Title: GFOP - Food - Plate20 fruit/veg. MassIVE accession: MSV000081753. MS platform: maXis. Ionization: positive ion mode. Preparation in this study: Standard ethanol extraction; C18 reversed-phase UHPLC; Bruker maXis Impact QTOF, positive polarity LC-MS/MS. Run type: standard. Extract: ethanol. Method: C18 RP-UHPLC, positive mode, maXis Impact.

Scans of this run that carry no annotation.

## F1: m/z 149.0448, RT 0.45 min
mz;Relative
75.0267;17
93.0380;12
115.0037;36
133.0130;100
134.0141;19
135.0083;9

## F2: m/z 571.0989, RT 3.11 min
mz;Relative
293.0134;15
294.0149;3
301.0727;100
302.0738;14
303.0698;3

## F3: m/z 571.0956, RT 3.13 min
mz;Relative
293.0141;14
294.0143;5
301.0727;100
302.0756;15
303.0717;10
315.0023;4

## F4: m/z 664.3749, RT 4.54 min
mz;Relative
73.0289;2
540.0031;5
622.0296;100
623.0325;13

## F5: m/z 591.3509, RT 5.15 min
mz;Relative
233.1317;13
234.1363;2
278.1900;100
279.1928;19

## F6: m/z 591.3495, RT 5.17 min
mz;Relative
117.0701;2
191.0836;2
233.1320;15
234.1326;3
278.1899;100
279.1928;23

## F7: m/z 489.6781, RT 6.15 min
mz;Relative
268.0966;30
269.1004;5
298.0732;3
305.0824;7
314.0860;23
315.0896;2
316.0860;6
319.0973;19
328.1014;46
329.1037;5
333.1130;50
334.1111;7
342.1173;100
343.1202;11
344.1146;3
360.0762;2
388.1075;7
489.6784;9

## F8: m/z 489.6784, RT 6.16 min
mz;Relative
268.0968;40
269.1020;6
298.0775;4
305.0794;7
314.0856;37
315.0880;4
316.0851;10
319.0968;21
328.1018;61
329.1010;6
333.1120;47
334.1030;8
342.0615;4
342.1175;100
343.1200;9
344.1141;4
388.1073;8
489.6803;5

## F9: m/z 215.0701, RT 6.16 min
mz;Relative
162.0918;49
172.1108;21
184.1118;82
190.0863;29
198.1116;22
212.1069;100
213.1091;20

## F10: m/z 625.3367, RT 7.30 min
mz;Relative
393.9707;3
413.9761;2
475.9918;2
477.9886;5
540.0068;13
541.0043;3
558.0159;5
622.0287;100
623.0316;26
625.3334;12

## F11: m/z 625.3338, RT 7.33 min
mz;Relative
393.9713;3
455.9896;3
475.9943;3
477.9893;5
540.0057;11
541.0078;3
558.0164;4
622.0285;100
623.0322;27

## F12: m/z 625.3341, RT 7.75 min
mz;Relative
393.9711;3
413.9750;2
455.9868;3
475.9919;3
477.9901;5
540.0065;13
541.0096;2
558.0167;4
622.0286;100
623.0320;26
625.3350;6

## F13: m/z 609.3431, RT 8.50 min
mz;Relative
80.9509;4
607.3224;18
609.3411;100

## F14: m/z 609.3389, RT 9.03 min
mz;Relative
607.3216;15
609.3403;100

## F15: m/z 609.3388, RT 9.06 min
mz;Relative
607.3208;15
609.3389;100

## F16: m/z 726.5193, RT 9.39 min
mz;Relative
135.1105;5
148.9973;15
183.0414;11
245.2191;5
263.2370;9
337.2712;10
339.2912;6
575.4972;6
589.5128;8
597.4830;20
598.4867;10
599.5038;100
600.5053;25
601.5197;9
603.5320;7
723.4379;5
723.4913;14
724.4918;10

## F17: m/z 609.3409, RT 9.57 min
mz;Relative
223.0681;2
355.0643;4
371.0936;2
607.3234;12
607.3858;2
609.3398;100

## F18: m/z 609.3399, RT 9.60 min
mz;Relative
607.3243;13
609.3400;100

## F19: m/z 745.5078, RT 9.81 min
mz;Relative
148.9973;47
184.0737;74
261.2224;10
308.2969;9
335.2569;9
465.2331;9
571.4705;28
572.4739;16
573.4890;100
574.4900;60
575.4943;12
599.5037;20
600.5062;13
601.5182;15
603.5350;12
621.4858;22
622.4870;10
743.4600;43

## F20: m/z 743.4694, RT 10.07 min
mz;Relative
148.9976;34
184.0730;46
308.2918;27
337.2748;12
465.2339;11
571.4730;37
572.4762;11
573.4879;100
574.4904;31
599.5015;39
600.5065;21
601.5178;18
603.5359;24
604.5319;14
619.4706;10
621.4838;30
740.5193;11
743.4618;46

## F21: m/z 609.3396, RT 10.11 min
mz;Relative
607.3203;14
609.3402;100

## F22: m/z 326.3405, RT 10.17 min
mz;Relative
186.2218;6
228.8907;7
233.9009;5
326.3427;100

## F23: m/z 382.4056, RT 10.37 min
mz;Relative
340.3559;15
382.4041;100

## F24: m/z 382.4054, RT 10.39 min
mz;Relative
324.3280;5
382.4061;100

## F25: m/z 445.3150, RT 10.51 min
mz;Relative
443.3329;29
445.3130;100

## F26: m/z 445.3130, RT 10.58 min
mz;Relative
443.3379;30
445.3145;100

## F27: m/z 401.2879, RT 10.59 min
mz;Relative
117.9568;6
296.2907;7
399.3067;28
401.2887;100

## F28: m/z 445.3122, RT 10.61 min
mz;Relative
443.3330;41
445.3133;100

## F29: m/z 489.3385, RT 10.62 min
mz;Relative
487.3223;10
487.3632;44
489.3406;100

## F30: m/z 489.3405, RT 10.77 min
mz;Relative
487.3614;37
489.3390;100

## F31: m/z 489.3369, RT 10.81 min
mz;Relative
486.3479;6
487.3626;46
489.3398;100

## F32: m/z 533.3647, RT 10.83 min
mz;Relative
203.0506;5
282.2804;6
318.7903;5
363.7867;8
381.7989;7
426.7991;10
471.8005;4
531.3857;37
533.3666;100

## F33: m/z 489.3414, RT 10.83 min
mz;Relative
203.0575;5
486.2527;4
486.3532;4
487.3613;40
489.3404;100

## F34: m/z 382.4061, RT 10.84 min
mz;Relative
324.3256;7
382.4044;100

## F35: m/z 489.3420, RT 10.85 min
mz;Relative
487.2884;4
487.3611;35
489.3398;100

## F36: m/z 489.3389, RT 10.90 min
mz;Relative
487.3577;52
489.3397;100

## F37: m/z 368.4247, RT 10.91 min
mz;Relative
203.0529;5
324.3273;22
368.4267;100

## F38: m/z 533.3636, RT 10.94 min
mz;Relative
80.9480;6
203.0555;6
282.2742;4
309.8115;6
336.8032;7
408.7922;5
426.7958;6
530.3824;7
530.7836;5
531.3830;31
533.3665;100

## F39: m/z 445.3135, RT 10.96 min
mz;Relative
442.3583;4
443.3352;38
445.3121;100

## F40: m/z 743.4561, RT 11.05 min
mz;Relative
148.9976;19
190.9027;6
301.2145;5
323.1968;8
465.2414;11
467.2478;7
487.2198;14
571.4715;7
573.4887;13
574.4903;6
599.5024;29
600.5181;7
601.5064;6
603.5369;17
621.4828;21
741.4400;6
741.5038;7
743.4589;100

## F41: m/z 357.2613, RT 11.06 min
mz;Relative
355.2845;22
355.3690;5
357.2623;100

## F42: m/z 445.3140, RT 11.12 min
mz;Relative
80.9471;4
443.3339;49
445.3155;100

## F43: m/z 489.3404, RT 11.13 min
mz;Relative
486.2525;4
487.3033;7
487.3588;39
489.3403;100

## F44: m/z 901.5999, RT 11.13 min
mz;Relative
417.2397;5
649.4144;5
878.5890;6
901.5959;100

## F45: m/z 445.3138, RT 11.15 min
mz;Relative
443.3343;45
445.3135;100

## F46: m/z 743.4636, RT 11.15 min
mz;Relative
148.9977;21
184.8887;4
301.2061;9
323.1974;6
465.2350;13
466.2407;4
487.2188;6
488.2254;4
573.4833;11
599.5102;19
600.5037;8
603.5326;4
619.4737;6
621.4896;19
622.4885;6
741.4913;10
741.5320;9
743.4597;100

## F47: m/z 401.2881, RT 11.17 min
mz;Relative
117.9575;4
283.2637;4
399.3030;24
401.2870;100

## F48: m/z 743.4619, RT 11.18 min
mz;Relative
148.9970;31
170.9796;10
184.0735;5
465.2378;21
466.2457;6
487.2159;7
571.4688;5
573.4828;12
599.5057;14
600.5069;6
603.5372;5
619.4594;6
620.4918;5
621.4816;15
622.4885;7
741.4468;8
741.5106;9
743.4615;100

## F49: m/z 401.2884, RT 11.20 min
mz;Relative
117.9642;7
283.2709;6
399.3056;29
401.2856;100

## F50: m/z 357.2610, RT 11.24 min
mz;Relative
324.3352;5
355.2824;14
357.2622;100

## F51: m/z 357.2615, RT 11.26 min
mz;Relative
355.2805;25
357.2620;100

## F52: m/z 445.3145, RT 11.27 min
mz;Relative
442.3250;4
443.3350;46
445.3145;100

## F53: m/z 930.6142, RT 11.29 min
mz;Relative
533.3241;3
930.6176;100

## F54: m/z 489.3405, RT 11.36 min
mz;Relative
487.2355;3
487.3621;40
489.3417;100

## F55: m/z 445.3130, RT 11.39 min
mz;Relative
80.9492;4
199.0744;4
327.1774;3
443.2617;4
443.3339;39
445.3138;100

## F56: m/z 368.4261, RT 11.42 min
mz;Relative
324.3246;21
368.4245;100

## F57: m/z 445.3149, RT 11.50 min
mz;Relative
80.9470;4
199.0716;3
443.3343;49
445.3144;100

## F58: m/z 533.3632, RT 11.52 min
mz;Relative
158.9634;6
363.7893;4
426.8016;4
530.2835;5
530.3982;5
531.2819;3
531.3856;38
533.3680;100

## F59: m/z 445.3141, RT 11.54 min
mz;Relative
199.0719;8
299.1605;5
443.3361;49
445.3116;100

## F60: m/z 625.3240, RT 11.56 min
mz;Relative
393.9706;2
455.9841;3
475.9913;4
477.9886;5
540.0072;11
541.0085;3
558.0149;3
622.0285;100
622.4257;3
623.0307;27
623.3224;9
625.3290;13

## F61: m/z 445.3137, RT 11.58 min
mz;Relative
299.1613;3
327.1720;3
443.3323;42
445.3141;100

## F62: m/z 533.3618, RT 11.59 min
mz;Relative
80.9481;5
158.9628;5
336.8002;6
381.7805;5
408.7900;4
530.3811;8
531.3090;5
531.3849;45
533.3662;100

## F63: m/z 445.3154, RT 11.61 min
mz;Relative
199.0753;3
327.1771;4
443.3338;41
445.3135;100

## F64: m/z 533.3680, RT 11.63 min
mz;Relative
158.9619;4
203.0518;3
336.8033;4
408.7913;4
530.2855;4
530.3822;4
530.7812;4
531.2688;4
531.3871;42
533.3657;100

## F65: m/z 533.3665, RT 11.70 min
mz;Relative
530.2755;6
530.4191;7
531.2860;6
531.3867;54
533.3679;100

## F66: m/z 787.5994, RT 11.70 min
mz;Relative
184.0762;3
187.0368;100
188.0405;11
189.0445;3
198.9753;3
205.0451;3
623.5603;10
624.5580;7
785.5554;5
785.6210;5
787.6014;65

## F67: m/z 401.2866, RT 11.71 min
mz;Relative
176.0644;4
283.2642;7
399.3095;29
401.2886;100

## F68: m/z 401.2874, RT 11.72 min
mz;Relative
283.2634;11
296.3004;4
399.3066;30
401.2849;100

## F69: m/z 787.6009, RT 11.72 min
mz;Relative
184.0745;5
187.0367;100
188.0412;9
189.0429;3
198.9752;3
205.0431;3
623.5576;13
624.5541;5
785.5428;5
786.0536;3
787.5984;70

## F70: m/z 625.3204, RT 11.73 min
mz;Relative
475.9967;2
477.9931;5
540.0067;11
541.0068;3
558.0163;6
622.0290;100
622.4290;3
623.0327;28
623.3234;10
623.5264;3

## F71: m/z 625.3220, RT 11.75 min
mz;Relative
393.9695;3
413.9813;2
475.9925;4
477.9906;4
540.0070;12
541.0042;3
558.0143;4
569.2784;2
622.0300;100
622.4240;3
623.0306;29
623.3220;11
623.4188;3
623.5170;3

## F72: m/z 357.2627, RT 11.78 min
mz;Relative
355.2813;18
357.2625;100

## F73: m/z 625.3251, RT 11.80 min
mz;Relative
269.9372;2
289.9391;2
393.9689;3
413.9798;3
415.9772;2
455.9856;4
475.9908;6
477.9890;5
540.0045;12
541.0090;3
558.0169;5
622.0295;100
622.4218;4
623.0310;28
623.3210;14
623.4102;3
623.5284;4

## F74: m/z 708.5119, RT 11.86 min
mz;Relative
439.2002;9
440.2035;5
495.2670;61
496.2670;25
497.2717;6
551.3272;86
552.3342;26
553.3369;11
607.3900;100
608.3950;42
609.3928;6
663.4562;80
664.4603;35
665.4594;12
705.4896;10
706.4951;8
706.9869;4
708.5049;8
